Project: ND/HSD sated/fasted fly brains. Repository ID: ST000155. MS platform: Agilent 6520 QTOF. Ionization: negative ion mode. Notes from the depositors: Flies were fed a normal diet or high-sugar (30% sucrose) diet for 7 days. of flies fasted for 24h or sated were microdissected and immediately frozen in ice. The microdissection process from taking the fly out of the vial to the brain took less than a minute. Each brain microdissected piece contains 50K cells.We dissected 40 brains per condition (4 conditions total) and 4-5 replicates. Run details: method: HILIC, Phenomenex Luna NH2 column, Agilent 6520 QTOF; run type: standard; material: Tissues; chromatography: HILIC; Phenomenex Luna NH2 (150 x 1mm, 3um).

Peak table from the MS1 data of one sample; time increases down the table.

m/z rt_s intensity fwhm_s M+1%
655.422 101 5.3e2 14 -
368.324 102 1.2e3 12 -
1017.982 102 7.3e2 17 -
372.303 103 1.1e3 10 -
334.311 103 8.9e2 9 -
352.322 103 8.1e2 10 -
398.335 103 7.7e2 10 -
398.327 104 1.1e3 6 -
135.969 104 9.5e2 8 -
410.330 104 7.2e2 8 -
794.005 104 6.7e2 8 -
364.288 104 6.2e2 7 -
417.317 104 6.0e2 10 -
68.997 104 5.8e2 21 -
219.175 105 8.4e2 8 -
205.052 105 5.4e2 19 -
417.073 105 5.2e2 11 -
605.993 105 4.9e2 9 -
271.084 106 9.1e2 38 -
388.814 106 7.9e2 37 -
881.020 107 6.1e2 59 -
174.059 108 8.7e2 17 -
274.051 109 9.9e2 6 -
275.105 109 8.5e2 14 -
209.069 109 8.0e2 17 -
291.103 109 6.7e2 12 -
175.164 109 6.5e2 43 -
366.886 110 9.5e2 18 -
294.889 110 7.8e2 14 -
402.996 110 6.2e2 17 -
173.077 110 5.8e2 26 -
211.062 110 5.5e2 5 -
116.926 110 5.3e2 28 -
370.868 111 1.0e3 18 -
263.047 111 8.5e2 12 -
274.879 111 7.9e2 16 -
341.028 111 7.8e2 8 -
196.906 111 7.8e2 10 -
289.906 111 7.1e2 7 -
423.094 112 1.0e3 12 -
